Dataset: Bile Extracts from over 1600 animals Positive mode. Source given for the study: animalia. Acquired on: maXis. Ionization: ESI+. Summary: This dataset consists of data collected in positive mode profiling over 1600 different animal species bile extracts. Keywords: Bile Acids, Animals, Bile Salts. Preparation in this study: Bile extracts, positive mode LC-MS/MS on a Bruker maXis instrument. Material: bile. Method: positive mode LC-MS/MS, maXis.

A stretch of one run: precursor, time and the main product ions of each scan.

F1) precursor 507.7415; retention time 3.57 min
mz_array: [129.0991, 175.1139, 184.0740, 185.0981, 201.1233, 224.1244, 229.1173, 279.1284, 294.1495, 380.1411]
intensity_array: [176, 157, 153, 176, 999, 136, 222, 257, 243, 164]

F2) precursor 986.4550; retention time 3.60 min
mz_array: [120.0784, 155.0797, 217.1186, 240.1709, 268.1645, 475.1825, 503.1748, 657.2465, 658.2504, 770.3302]
intensity_array: [274, 259, 723, 999, 558, 332, 761, 469, 294, 347]

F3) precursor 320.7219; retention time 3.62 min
mz_array: [130.0833, 143.1154, 147.1127, 181.0707, 199.1794, 226.1515, 241.1221, 244.1628, 245.1717, 319.1687]
intensity_array: [130, 337, 275, 109, 130, 194, 107, 999, 209, 107]

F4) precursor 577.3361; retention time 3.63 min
mz_array: [120.0790, 129.1029, 136.0766, 147.1109, 205.0989, 261.1213, 317.2198, 318.1424, 464.2815, 577.3401]
intensity_array: [999, 284, 313, 629, 356, 950, 396, 816, 332, 672]

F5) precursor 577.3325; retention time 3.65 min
mz_array: [120.0779, 129.1004, 147.1111, 205.0957, 237.1274, 261.1181, 317.2217, 318.1422, 319.1484, 577.3276]
intensity_array: [863, 291, 430, 298, 221, 999, 386, 909, 259, 500]

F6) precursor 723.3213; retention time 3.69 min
mz_array: [191.1414, 219.0726, 219.1367, 220.1399, 326.1396, 344.1508, 345.1539, 346.1510]
intensity_array: [172, 22, 999, 147, 20, 586, 101, 29]

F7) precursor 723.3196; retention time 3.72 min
mz_array: [184.0758, 191.1447, 219.1355, 220.1385, 326.1394, 344.1471, 345.1582, 346.1492, 353.1958, 395.2059]
intensity_array: [54, 196, 999, 194, 75, 568, 116, 92, 49, 56]

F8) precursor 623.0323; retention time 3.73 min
mz_array: [331.9554, 393.9693, 413.9703, 415.9718, 455.9889, 475.9936, 477.9896, 540.0068, 558.0187, 623.0334]
intensity_array: [152, 225, 129, 138, 197, 256, 369, 999, 287, 864]

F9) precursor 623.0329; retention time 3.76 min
mz_array: [331.9510, 393.9713, 413.9777, 415.9721, 455.9896, 475.9910, 477.9889, 540.0062, 558.0144, 623.0342]
intensity_array: [141, 237, 150, 182, 224, 258, 439, 999, 359, 939]

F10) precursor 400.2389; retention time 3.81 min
mz_array: [120.0782, 143.1172, 157.0957, 171.1145, 172.1115, 173.1272, 185.0913, 201.1272, 212.1380, 255.1443]
intensity_array: [999, 667, 435, 294, 159, 381, 443, 211, 188, 302]

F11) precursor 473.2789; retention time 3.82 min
mz_array: [120.0800, 143.1178, 171.1123, 175.1178, 185.0947, 217.1305, 232.1364, 298.1768, 331.2113, 444.2909]
intensity_array: [999, 689, 400, 265, 192, 213, 196, 324, 175, 176]

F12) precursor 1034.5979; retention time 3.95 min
mz_array: [337.2510, 462.2657, 463.2690, 464.2674, 480.2759, 481.2793, 498.2865, 499.2898, 516.2977, 1031.5924]
intensity_array: [121, 999, 318, 97, 490, 154, 354, 112, 133, 94]

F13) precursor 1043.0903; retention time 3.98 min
mz_array: [462.2668, 480.2777, 481.2780, 498.2877, 499.2919, 516.2982, 538.2805, 539.2844, 1031.5942, 1032.6022]
intensity_array: [716, 815, 239, 932, 271, 587, 999, 360, 694, 388]

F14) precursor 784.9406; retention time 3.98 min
mz_array: [337.2527, 462.2647, 463.2659, 464.2692, 480.2784, 481.2777, 498.2872, 520.2673, 538.2811, 539.2852]
intensity_array: [162, 999, 280, 114, 393, 114, 249, 248, 949, 288]

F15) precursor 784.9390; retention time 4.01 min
mz_array: [337.2527, 462.2657, 463.2704, 480.2792, 481.2752, 498.2851, 502.2560, 520.2689, 538.2799, 539.2842]
intensity_array: [175, 999, 284, 427, 126, 230, 108, 200, 936, 293]

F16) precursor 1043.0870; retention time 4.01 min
mz_array: [462.2654, 480.2774, 481.2802, 498.2873, 516.2958, 538.2784, 539.2816, 1031.5925, 1032.5945, 1033.5970]
intensity_array: [780, 853, 270, 999, 679, 989, 285, 791, 492, 271]

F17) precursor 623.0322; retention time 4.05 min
mz_array: [331.9534, 393.9702, 413.9774, 415.9727, 455.9889, 475.9934, 477.9896, 540.0059, 558.0171, 623.0306]
intensity_array: [140, 281, 168, 147, 205, 260, 426, 999, 364, 975]

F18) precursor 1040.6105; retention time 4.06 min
mz_array: [462.2661, 480.2750, 498.2860, 499.2890, 516.2973, 517.3000, 538.2798, 1031.5922, 1032.5944, 1033.6002]
intensity_array: [735, 813, 999, 328, 681, 248, 901, 867, 558, 258]

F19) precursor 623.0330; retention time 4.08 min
mz_array: [393.9706, 413.9750, 415.9715, 455.9868, 475.9937, 477.9891, 540.0061, 541.0091, 558.0172, 623.0323]
intensity_array: [247, 145, 137, 207, 223, 411, 999, 147, 365, 971]

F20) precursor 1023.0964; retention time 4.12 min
mz_array: [462.2670, 463.2687, 464.2649, 480.2749, 481.2805, 498.2885, 499.2884, 516.2994, 517.3068, 1013.5898]
intensity_array: [951, 311, 150, 896, 278, 999, 291, 629, 157, 129]

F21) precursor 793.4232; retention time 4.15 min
mz_array: [337.2513, 462.2675, 463.2719, 464.2623, 480.2787, 481.2806, 498.2880, 500.2177, 516.2943, 538.2812]
intensity_array: [196, 999, 320, 111, 323, 135, 208, 128, 117, 390]

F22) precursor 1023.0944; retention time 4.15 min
mz_array: [462.2685, 463.2707, 480.2783, 481.2820, 498.2855, 499.2922, 500.2809, 516.2920, 517.3016, 1013.5885]
intensity_array: [968, 230, 934, 307, 999, 288, 139, 484, 154, 167]

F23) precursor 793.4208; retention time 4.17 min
mz_array: [337.2495, 462.2672, 463.2669, 464.2671, 480.2740, 481.2810, 498.2849, 516.2982, 538.2792, 539.2859]
intensity_array: [185, 999, 373, 134, 318, 142, 200, 109, 387, 115]

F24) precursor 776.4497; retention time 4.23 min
mz_array: [337.2505, 338.2551, 462.2651, 463.2697, 464.2665, 480.2759, 481.2802, 498.2874, 499.2891, 516.2989]
intensity_array: [175, 55, 999, 321, 98, 438, 129, 245, 84, 96]

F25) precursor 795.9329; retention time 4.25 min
mz_array: [337.2479, 462.2643, 463.2682, 464.2658, 480.2758, 481.2758, 498.2903, 520.2625, 538.2792, 539.2797]
intensity_array: [135, 999, 418, 129, 455, 133, 233, 179, 759, 204]

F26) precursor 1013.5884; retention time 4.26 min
mz_array: [337.2499, 462.2653, 463.2703, 464.2735, 480.2768, 481.2804, 498.2206, 498.2813, 499.2968, 516.2989]
intensity_array: [155, 999, 226, 62, 313, 120, 38, 188, 72, 45]

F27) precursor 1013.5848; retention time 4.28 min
mz_array: [337.2519, 338.2560, 462.2657, 463.2669, 464.2715, 480.2788, 481.2866, 498.2904, 499.2847, 516.2982]
intensity_array: [232, 56, 999, 304, 81, 433, 109, 205, 65, 55]

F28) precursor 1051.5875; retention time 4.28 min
mz_array: [462.2687, 463.2742, 480.2718, 481.2775, 498.2878, 499.2930, 516.2987, 538.2805, 539.2859, 1031.5974]
intensity_array: [452, 139, 390, 130, 439, 161, 360, 999, 291, 169]

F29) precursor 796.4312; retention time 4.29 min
mz_array: [337.2530, 462.2624, 463.2661, 480.2762, 481.2828, 498.2841, 520.2737, 538.2811, 539.2892, 560.2602]
intensity_array: [191, 844, 285, 330, 204, 169, 247, 999, 326, 314]

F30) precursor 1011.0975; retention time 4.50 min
mz_array: [462.2656, 464.2810, 465.2854, 480.2768, 482.2917, 483.2954, 498.2872, 500.3019, 522.2853, 523.2888]
intensity_array: [172, 999, 315, 129, 469, 135, 129, 169, 772, 236]

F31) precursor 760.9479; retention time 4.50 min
mz_array: [462.2656, 464.2812, 465.2843, 466.2858, 482.2901, 486.2635, 504.2745, 505.2794, 522.2843, 523.2881]
intensity_array: [83, 999, 311, 88, 117, 235, 211, 78, 550, 148]

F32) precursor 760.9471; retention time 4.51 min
mz_array: [462.2668, 464.2812, 465.2814, 466.2843, 482.2926, 486.2622, 504.2733, 505.2799, 522.2851, 523.2892]
intensity_array: [75, 999, 280, 82, 121, 220, 242, 70, 543, 163]

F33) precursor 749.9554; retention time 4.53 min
mz_array: [201.1626, 208.0653, 339.2735, 464.2810, 465.2845, 466.2823, 482.2925, 483.2965]
intensity_array: [23, 24, 36, 999, 304, 86, 105, 32]

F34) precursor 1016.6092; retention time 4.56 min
mz_array: [462.2656, 463.2703, 464.2801, 465.2854, 466.2848, 480.2769, 482.2925, 498.2866, 504.2735, 522.2838]
intensity_array: [375, 117, 999, 268, 113, 167, 218, 96, 69, 245]

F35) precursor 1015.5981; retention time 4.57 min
mz_array: [462.2644, 463.2676, 464.2801, 465.2843, 480.2764, 482.2906, 498.2871, 504.2755, 522.2853, 523.2889]
intensity_array: [343, 96, 999, 324, 136, 209, 82, 82, 271, 81]

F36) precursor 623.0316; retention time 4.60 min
mz_array: [331.9525, 393.9705, 413.9778, 415.9724, 455.9883, 475.9932, 477.9884, 540.0055, 558.0168, 623.0319]
intensity_array: [130, 252, 168, 153, 205, 241, 439, 999, 311, 969]

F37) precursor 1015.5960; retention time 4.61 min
mz_array: [462.2661, 463.2691, 464.2817, 465.2854, 466.2802, 480.2766, 482.2910, 498.2895, 522.2869, 523.2846]
intensity_array: [366, 101, 999, 307, 90, 141, 207, 90, 244, 83]

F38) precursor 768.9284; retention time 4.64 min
mz_array: [462.2661, 464.2824, 465.2806, 466.2787, 482.2917, 486.2626, 487.2637, 504.2703, 522.2875, 523.2840]
intensity_array: [47, 999, 257, 84, 145, 158, 52, 168, 442, 123]

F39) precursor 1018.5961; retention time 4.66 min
mz_array: [462.2650, 464.2801, 465.2849, 480.2773, 482.2923, 483.2927, 498.2871, 500.3014, 522.2850, 523.2873]
intensity_array: [237, 999, 335, 215, 491, 138, 248, 285, 679, 164]

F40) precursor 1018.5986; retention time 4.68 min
mz_array: [462.2692, 464.2823, 465.2834, 480.2751, 482.2917, 483.2936, 498.2868, 500.3037, 501.3047, 522.2842]
intensity_array: [146, 999, 298, 122, 500, 161, 125, 401, 140, 293]

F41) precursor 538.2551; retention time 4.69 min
mz_array: [385.3082, 386.3129, 399.3219, 400.3202, 401.3293, 403.3215, 459.3130, 461.3178, 465.2648, 538.2496]
intensity_array: [893, 208, 499, 232, 304, 205, 174, 724, 198, 999]

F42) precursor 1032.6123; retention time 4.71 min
mz_array: [399.3260, 417.3341, 464.2811, 465.2851, 466.2816, 482.2923, 483.2964, 500.3039, 501.3058, 952.6596]
intensity_array: [53, 69, 999, 304, 80, 247, 72, 248, 67, 26]

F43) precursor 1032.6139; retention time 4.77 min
mz_array: [399.3239, 417.3346, 464.2810, 465.2844, 466.2857, 479.2804, 482.2915, 483.2952, 497.2899, 500.3030]
intensity_array: [73, 76, 999, 260, 79, 49, 221, 54, 46, 123]

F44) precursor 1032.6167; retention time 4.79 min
mz_array: [399.3230, 417.3364, 464.2829, 465.2858, 466.2820, 479.2836, 482.2917, 483.2961, 497.2934, 500.3022]
intensity_array: [85, 101, 999, 279, 67, 62, 211, 82, 44, 132]

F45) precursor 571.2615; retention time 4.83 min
mz_array: [399.3286, 457.3264, 458.3287, 475.3390, 476.2814, 476.3342, 491.3093, 535.2399, 553.2424, 571.2584]
intensity_array: [51, 112, 49, 406, 32, 92, 30, 73, 164, 999]

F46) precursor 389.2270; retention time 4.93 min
mz_array: [95.0820, 105.0701, 107.0471, 117.0650, 131.0854, 149.1316, 159.0757, 204.0729, 387.2144, 389.2293]
intensity_array: [178, 139, 212, 163, 195, 135, 185, 189, 198, 999]

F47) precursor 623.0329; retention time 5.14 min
mz_array: [331.9553, 393.9710, 413.9743, 415.9727, 455.9896, 475.9902, 477.9901, 540.0056, 558.0187, 623.0309]
intensity_array: [154, 253, 177, 161, 240, 213, 440, 999, 339, 754]

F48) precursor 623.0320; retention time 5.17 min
mz_array: [331.9525, 393.9691, 413.9755, 415.9673, 455.9860, 475.9926, 477.9896, 540.0051, 558.0133, 623.0320]
intensity_array: [142, 205, 123, 139, 219, 264, 401, 999, 336, 896]

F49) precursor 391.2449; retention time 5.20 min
mz_array: [129.0730, 131.0846, 133.0630, 143.0835, 145.0986, 169.1007, 389.1278, 389.1794, 389.2287, 391.2402]
intensity_array: [149, 149, 159, 144, 137, 150, 134, 133, 582, 999]

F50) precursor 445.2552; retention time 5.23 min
mz_array: [123.0776, 145.1010, 149.0913, 152.0521, 277.1492, 315.1432, 413.2209, 443.2374, 443.2752, 445.2507]
intensity_array: [79, 72, 80, 87, 72, 71, 77, 194, 91, 999]

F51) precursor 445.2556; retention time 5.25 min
mz_array: [107.0457, 117.0684, 133.1004, 147.0821, 184.0732, 199.1528, 233.0983, 315.1386, 443.2338, 445.2542]
intensity_array: [72, 100, 74, 75, 70, 79, 100, 77, 130, 999]

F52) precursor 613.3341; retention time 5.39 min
mz_array: [184.0639, 199.0219, 217.0339, 383.3271, 401.3426, 437.3018, 438.3056, 439.3019, 478.3248, 613.3306]
intensity_array: [33, 69, 46, 58, 56, 999, 356, 60, 32, 101]

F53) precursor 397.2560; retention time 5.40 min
mz_array: [105.0705, 135.0818, 141.0692, 147.1157, 173.0989, 225.1216, 267.1964, 321.2500, 395.2381, 397.2519]
intensity_array: [98, 96, 115, 112, 124, 142, 101, 148, 127, 999]

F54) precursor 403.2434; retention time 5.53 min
mz_array: [119.0838, 129.0687, 159.1150, 161.0908, 173.0933, 181.0995, 184.0721, 213.1649, 401.1885, 403.2465]
intensity_array: [127, 129, 114, 109, 120, 132, 109, 132, 124, 999]

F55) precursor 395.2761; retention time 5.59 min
mz_array: [117.0706, 119.0854, 135.1136, 145.0986, 147.0716, 161.0924, 173.1298, 185.1323, 393.2607, 395.2737]
intensity_array: [125, 176, 133, 158, 143, 174, 128, 135, 163, 999]

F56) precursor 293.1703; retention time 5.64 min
mz_array: [95.0527, 109.0586, 111.0400, 133.1030, 135.1171, 137.0581, 151.0717, 161.0896, 165.0791, 293.1662]
intensity_array: [63, 83, 103, 70, 68, 999, 65, 67, 65, 125]

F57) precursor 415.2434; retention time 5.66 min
mz_array: [105.0681, 123.0772, 145.1012, 161.0938, 161.1230, 184.0781, 315.1458, 363.2600, 413.2306, 415.2423]
intensity_array: [90, 91, 87, 94, 79, 115, 98, 77, 701, 999]

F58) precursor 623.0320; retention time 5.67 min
mz_array: [331.9519, 393.9670, 413.9751, 455.9857, 475.9935, 477.9935, 540.0052, 541.0056, 558.0182, 623.0330]
intensity_array: [163, 211, 138, 238, 224, 373, 999, 137, 365, 906]

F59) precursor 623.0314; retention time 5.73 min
mz_array: [331.9542, 393.9706, 413.9704, 455.9871, 475.9955, 477.9897, 540.0079, 541.0074, 558.0171, 623.0325]
intensity_array: [126, 190, 154, 206, 232, 350, 969, 124, 335, 999]

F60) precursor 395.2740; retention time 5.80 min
mz_array: [107.0846, 135.0847, 147.0758, 159.1158, 161.0971, 197.1038, 329.2372, 379.1946, 379.2630, 395.2733]
intensity_array: [25, 26, 35, 26, 26, 24, 37, 27, 33, 999]

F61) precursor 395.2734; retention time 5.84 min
mz_array: [105.0682, 135.0626, 150.0650, 157.0877, 175.1498, 286.1130, 347.2186, 379.2435, 393.2577, 395.2729]
intensity_array: [110, 106, 119, 113, 121, 110, 107, 196, 205, 999]

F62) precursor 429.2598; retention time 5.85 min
mz_array: [98.9770, 133.0661, 175.1496, 181.0874, 187.1440, 225.0736, 305.2194, 371.2201, 427.2304, 429.2550]
intensity_array: [39, 52, 50, 46, 46, 49, 42, 39, 112, 999]

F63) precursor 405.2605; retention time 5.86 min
mz_array: [119.0821, 145.0995, 147.0794, 167.0900, 184.0723, 189.0892, 197.0973, 283.2620, 403.2390, 405.2577]
intensity_array: [162, 100, 107, 96, 102, 97, 94, 96, 244, 999]

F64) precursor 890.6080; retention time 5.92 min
mz_array: [104.1054, 105.1081, 146.9781, 184.0722, 459.2464, 460.2484, 496.3350, 518.3197, 519.3172, 520.3234]
intensity_array: [319, 32, 42, 118, 668, 159, 43, 999, 299, 25]

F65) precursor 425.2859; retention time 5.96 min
mz_array: [105.0683, 107.0868, 119.0843, 129.0656, 141.0681, 147.0763, 171.1187, 183.1145, 423.2657, 425.2844]
intensity_array: [52, 54, 49, 77, 71, 66, 52, 53, 53, 999]

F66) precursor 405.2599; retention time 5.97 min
mz_array: [95.0817, 105.0670, 109.0993, 131.0823, 171.1136, 173.1230, 229.1424, 403.2084, 403.2516, 405.2625]
intensity_array: [120, 140, 180, 119, 141, 119, 319, 166, 171, 999]

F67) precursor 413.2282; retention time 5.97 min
mz_array: [121.1022, 184.0769, 205.0755, 225.1049, 227.1322, 235.0904, 411.1584, 411.2158, 411.2996, 413.2271]
intensity_array: [103, 120, 80, 116, 59, 85, 59, 175, 62, 999]

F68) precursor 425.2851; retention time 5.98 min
mz_array: [105.0724, 119.0848, 131.0835, 145.1004, 169.0958, 184.0758, 185.1327, 389.2340, 423.2445, 425.2848]
intensity_array: [16, 20, 15, 21, 12, 13, 13, 13, 19, 999]

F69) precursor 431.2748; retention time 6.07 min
mz_array: [95.0847, 109.1028, 163.1381, 184.0758, 228.1046, 251.1775, 311.2210, 313.1577, 429.2596, 431.2736]
intensity_array: [59, 49, 56, 157, 48, 50, 48, 51, 404, 999]

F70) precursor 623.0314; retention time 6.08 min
mz_array: [184.0708, 331.9534, 393.9741, 413.9773, 455.9856, 475.9910, 477.9914, 540.0071, 558.0157, 623.0317]
intensity_array: [240, 141, 290, 184, 251, 190, 437, 999, 306, 959]

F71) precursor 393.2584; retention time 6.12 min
mz_array: [135.0773, 141.0551, 143.0884, 145.0609, 183.1151, 185.1270, 221.1304, 254.2846, 375.2572, 391.2464]
intensity_array: [897, 840, 942, 674, 897, 859, 668, 999, 681, 872]

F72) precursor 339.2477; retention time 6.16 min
mz_array: [119.0855, 126.0631, 129.0677, 131.0796, 135.1141, 209.1198, 337.2322, 337.2664, 337.2931, 339.2446]
intensity_array: [76, 89, 105, 100, 111, 100, 181, 110, 92, 999]

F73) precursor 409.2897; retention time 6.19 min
mz_array: [117.0666, 131.0840, 143.0827, 147.1049, 169.1033, 183.1206, 343.2141, 393.2541, 407.2406, 409.2889]
intensity_array: [113, 191, 111, 130, 86, 156, 88, 109, 105, 999]

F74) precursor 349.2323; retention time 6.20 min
mz_array: [129.0668, 131.0438, 131.0849, 159.1044, 167.0864, 173.0972, 189.1208, 199.0985, 209.1109, 349.2323]
intensity_array: [52, 45, 65, 47, 43, 71, 52, 43, 84, 999]

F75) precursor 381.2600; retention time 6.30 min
mz_array: [109.1037, 135.0833, 185.0587, 200.0786, 331.2101, 361.2704, 379.2304, 379.2552, 379.2864, 381.2591]
intensity_array: [87, 103, 392, 210, 116, 89, 144, 157, 125, 999]

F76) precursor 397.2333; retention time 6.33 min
mz_array: [135.0794, 148.0005, 149.1300, 152.1430, 157.0965, 167.0900, 339.1794, 379.2333, 395.2787, 397.2325]
intensity_array: [70, 170, 82, 66, 66, 78, 60, 62, 300, 999]

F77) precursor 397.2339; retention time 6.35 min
mz_array: [95.0493, 147.9984, 199.1073, 215.1363, 219.0993, 285.1915, 294.1871, 301.1414, 395.2777, 397.2369]
intensity_array: [52, 46, 45, 44, 47, 52, 44, 64, 530, 999]

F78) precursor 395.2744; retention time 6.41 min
mz_array: [145.0951, 170.1047, 184.0707, 187.1468, 207.1709, 219.0976, 299.1471, 393.1984, 393.2386, 395.2762]
intensity_array: [47, 40, 37, 68, 50, 44, 43, 64, 44, 999]

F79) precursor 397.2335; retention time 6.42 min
mz_array: [107.0849, 117.0711, 165.0727, 184.0697, 219.0940, 311.3023, 319.2324, 338.2405, 395.2010, 395.2730]
intensity_array: [74, 69, 69, 112, 91, 74, 162, 84, 204, 999]

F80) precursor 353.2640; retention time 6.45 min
mz_array: [119.0822, 121.0985, 131.0809, 133.1013, 149.0924, 165.0662, 209.1107, 223.1314, 351.2468, 353.2626]
intensity_array: [52, 72, 68, 81, 62, 47, 214, 107, 815, 999]

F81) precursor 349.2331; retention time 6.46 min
mz_array: [109.1030, 133.1008, 141.0741, 151.1043, 153.1332, 199.1520, 209.1109, 223.1274, 347.2153, 349.2315]
intensity_array: [422, 288, 248, 265, 242, 337, 598, 698, 999, 632]

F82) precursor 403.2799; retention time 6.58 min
mz_array: [135.1146, 146.0937, 149.1193, 277.1690, 337.2283, 373.2268, 401.1680, 401.2163, 401.2637, 403.2774]
intensity_array: [34, 27, 25, 25, 55, 25, 30, 66, 60, 999]

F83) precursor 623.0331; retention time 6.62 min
mz_array: [184.0739, 393.9725, 415.9711, 455.9872, 475.9921, 477.9875, 540.0055, 541.0074, 558.0174, 623.0323]
intensity_array: [223, 202, 187, 212, 233, 356, 869, 123, 361, 999]

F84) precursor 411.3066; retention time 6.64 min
mz_array: [121.0975, 161.1296, 184.0714, 311.1886, 329.1822, 333.2824, 334.2812, 361.2715, 409.2823, 411.3052]
intensity_array: [54, 54, 51, 70, 44, 95, 42, 93, 107, 999]

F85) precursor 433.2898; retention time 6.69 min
mz_array: [123.1094, 148.0494, 175.0968, 195.0989, 331.1836, 332.1948, 349.1888, 416.3899, 431.3098, 433.2891]
intensity_array: [29, 29, 29, 28, 97, 193, 29, 37, 31, 999]

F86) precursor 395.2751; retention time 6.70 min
mz_array: [135.0768, 147.1105, 149.1325, 159.0775, 184.0728, 185.1314, 261.1848, 333.2699, 393.2949, 395.2728]
intensity_array: [63, 46, 72, 55, 78, 71, 55, 75, 56, 999]

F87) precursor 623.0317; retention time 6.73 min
mz_array: [184.0736, 393.9706, 413.9697, 455.9825, 475.9941, 477.9894, 540.0046, 541.0109, 558.0141, 623.0317]
intensity_array: [210, 250, 166, 283, 225, 353, 999, 187, 302, 964]

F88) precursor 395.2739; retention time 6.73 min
mz_array: [107.0875, 117.0700, 121.0609, 121.1025, 145.1040, 184.0737, 189.1249, 209.0744, 311.1867, 395.2733]
intensity_array: [130, 99, 103, 121, 126, 150, 92, 118, 103, 999]

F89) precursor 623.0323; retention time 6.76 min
mz_array: [321.2427, 331.9496, 393.9656, 415.9730, 455.9881, 475.9944, 477.9886, 540.0062, 558.0189, 623.0284]
intensity_array: [266, 156, 254, 148, 238, 178, 420, 999, 317, 941]

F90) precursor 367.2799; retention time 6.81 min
mz_array: [119.0828, 121.0931, 131.0849, 147.1156, 157.0959, 171.1215, 191.0992, 201.1194, 365.2583, 367.2799]
intensity_array: [21, 24, 26, 27, 20, 19, 18, 26, 111, 999]

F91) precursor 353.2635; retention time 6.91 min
mz_array: [95.0880, 107.0845, 120.0837, 181.1630, 184.0744, 236.2330, 303.1793, 321.2424, 351.2462, 353.2617]
intensity_array: [34, 35, 24, 26, 33, 66, 48, 61, 224, 999]

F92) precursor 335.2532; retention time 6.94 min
mz_array: [105.0646, 107.0853, 119.0822, 143.0904, 161.0991, 207.1667, 219.1308, 221.1551, 222.9725, 335.2512]
intensity_array: [61, 38, 41, 39, 52, 40, 46, 113, 44, 999]

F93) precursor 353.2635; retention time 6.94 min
mz_array: [147.1151, 149.0752, 184.0772, 189.0111, 193.1199, 237.2361, 321.1894, 321.2371, 351.2570, 353.2626]
intensity_array: [42, 42, 42, 83, 47, 45, 48, 44, 127, 999]

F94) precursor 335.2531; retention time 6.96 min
mz_array: [109.0922, 118.0747, 119.0605, 133.1037, 135.1133, 193.0857, 248.2287, 297.1666, 333.2272, 335.2500]
intensity_array: [60, 44, 52, 48, 67, 48, 46, 45, 74, 999]

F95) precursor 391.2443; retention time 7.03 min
mz_array: [121.0636, 133.1027, 149.0276, 151.1044, 161.1263, 165.0888, 184.0712, 361.2718, 389.2545, 391.2405]
intensity_array: [88, 149, 109, 79, 86, 133, 86, 133, 107, 999]

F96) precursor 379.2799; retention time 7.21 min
mz_array: [96.0928, 168.0281, 184.0673, 223.0564, 339.2236, 340.2316, 363.2996, 377.2355, 377.2812, 379.2804]
intensity_array: [54, 49, 155, 52, 104, 51, 76, 95, 56, 999]

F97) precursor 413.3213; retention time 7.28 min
mz_array: [120.0821, 121.0987, 149.0965, 151.1038, 152.1210, 285.1014, 333.2440, 334.2458, 335.2519, 413.3193]
intensity_array: [37, 93, 136, 45, 47, 49, 362, 70, 42, 999]

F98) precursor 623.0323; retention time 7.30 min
mz_array: [393.9693, 413.9750, 415.9714, 455.9869, 475.9948, 477.9894, 540.0044, 541.0102, 558.0192, 623.0335]
intensity_array: [259, 216, 152, 262, 228, 422, 840, 155, 323, 999]

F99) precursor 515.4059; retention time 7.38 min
mz_array: [256.2589, 283.2567, 337.2473, 342.3210, 397.2653, 398.2754, 462.2635, 513.3281, 513.3861, 515.4049]
intensity_array: [38, 42, 87, 42, 110, 73, 58, 47, 96, 999]

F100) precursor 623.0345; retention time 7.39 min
mz_array: [331.9571, 393.9657, 413.9741, 415.9687, 455.9880, 475.9945, 477.9907, 540.0035, 558.0215, 623.0328]
intensity_array: [128, 219, 141, 224, 277, 226, 450, 999, 287, 910]

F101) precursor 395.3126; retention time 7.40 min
mz_array: [109.0623, 124.9980, 135.1198, 145.1008, 183.9898, 184.0722, 211.1427, 264.2555, 393.2982, 395.3141]
intensity_array: [44, 49, 72, 43, 43, 139, 45, 50, 72, 999]

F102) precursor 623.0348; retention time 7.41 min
mz_array: [393.9693, 413.9727, 415.9716, 455.9879, 475.9969, 477.9916, 540.0082, 541.0120, 558.0215, 623.0323]
intensity_array: [224, 206, 159, 124, 279, 420, 970, 105, 288, 999]

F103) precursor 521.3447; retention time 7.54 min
mz_array: [148.0070, 184.0612, 184.0787, 207.0999, 211.0576, 313.2675, 341.2990, 519.2648, 519.3357, 521.3442]
intensity_array: [109, 185, 171, 85, 196, 141, 160, 186, 106, 999]

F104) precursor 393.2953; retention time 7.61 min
mz_array: [115.0710, 184.0778, 189.0013, 192.1357, 236.2413, 264.2820, 361.2696, 391.2339, 391.2870, 393.2927]
intensity_array: [18, 52, 17, 16, 21, 21, 20, 24, 38, 999]

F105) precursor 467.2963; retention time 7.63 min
mz_array: [155.0293, 159.1128, 180.0723, 188.0727, 299.2019, 313.2668, 354.2179, 465.3234, 467.2947]
intensity_array: [215, 45, 38, 36, 34, 77, 33, 108, 999]

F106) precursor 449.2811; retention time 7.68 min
mz_array: [155.0289, 361.2701, 381.2872, 383.2565, 385.2684, 415.2806, 416.2829, 417.2702, 417.2985, 447.3037]
intensity_array: [64, 25, 51, 80, 49, 351, 112, 28, 63, 999]

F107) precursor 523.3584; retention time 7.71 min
mz_array: [184.0751, 209.0785, 211.0898, 227.0972, 294.3137, 339.2906, 486.2787, 521.3047, 521.3480, 523.3600]
intensity_array: [167, 36, 74, 45, 35, 80, 54, 72, 197, 999]

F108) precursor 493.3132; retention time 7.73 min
mz_array: [155.0314, 184.0707, 192.0352, 211.0590, 339.2823, 340.2853, 361.2808, 490.3029, 491.3325, 493.3125]
intensity_array: [33, 27, 29, 26, 58, 25, 38, 26, 86, 999]

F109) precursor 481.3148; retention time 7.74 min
mz_array: [104.1078, 124.9993, 169.0414, 184.0732, 229.1408, 313.2636, 463.3379, 478.2866, 479.3264, 481.3094]
intensity_array: [75, 63, 63, 64, 55, 90, 48, 53, 225, 999]

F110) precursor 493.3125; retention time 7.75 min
mz_array: [121.1011, 155.0269, 184.0706, 339.2610, 339.2895, 379.2590, 491.2978, 491.3415, 491.3809, 493.3079]
intensity_array: [34, 60, 67, 58, 84, 31, 57, 80, 31, 999]

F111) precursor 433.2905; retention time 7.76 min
mz_array: [147.0413, 148.0422, 204.1113, 205.1172, 237.1369, 251.1610, 332.1941, 333.2021, 334.1977, 433.2899]
intensity_array: [707, 91, 137, 143, 79, 220, 842, 705, 67, 999]

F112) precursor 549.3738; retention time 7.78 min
mz_array: [209.0770, 211.0561, 211.0846, 237.1095, 239.0924, 267.1163, 481.3351, 546.4268, 547.3549, 549.3761]
intensity_array: [31, 43, 47, 31, 47, 56, 32, 33, 108, 999]

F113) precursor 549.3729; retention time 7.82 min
mz_array: [184.0774, 211.0450, 211.0631, 211.0992, 225.0740, 235.0831, 239.0910, 547.3502, 547.3937, 549.3745]
intensity_array: [85, 73, 81, 113, 75, 107, 85, 161, 182, 999]

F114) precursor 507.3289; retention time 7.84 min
mz_array: [169.0477, 184.0694, 189.1096, 195.0670, 225.1132, 261.2250, 285.2390, 339.2285, 505.3610, 507.3235]
intensity_array: [213, 98, 101, 153, 77, 58, 58, 125, 274, 999]

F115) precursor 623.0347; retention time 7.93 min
mz_array: [331.9545, 393.9684, 413.9757, 415.9770, 455.9825, 475.9926, 477.9879, 540.0037, 558.0170, 623.0332]
intensity_array: [189, 227, 187, 191, 199, 322, 469, 998, 405, 999]

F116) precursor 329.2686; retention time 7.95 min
mz_array: [124.9999, 157.0795, 184.0714, 185.0737, 236.2310, 264.2655, 265.2720, 266.2776, 327.0824]
intensity_array: [172, 35, 999, 63, 74, 340, 53, 71, 42]

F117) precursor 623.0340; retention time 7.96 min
mz_array: [331.9521, 393.9727, 415.9754, 455.9897, 475.9960, 477.9868, 540.0049, 541.0031, 558.0201, 623.0315]
intensity_array: [125, 360, 205, 204, 207, 436, 999, 149, 351, 981]

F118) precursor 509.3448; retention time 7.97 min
mz_array: [184.0684, 197.0773, 256.2545, 283.2520, 313.2753, 314.2399, 389.2718, 507.3563, 507.4251, 509.3423]
intensity_array: [46, 81, 66, 52, 70, 31, 32, 136, 40, 999]
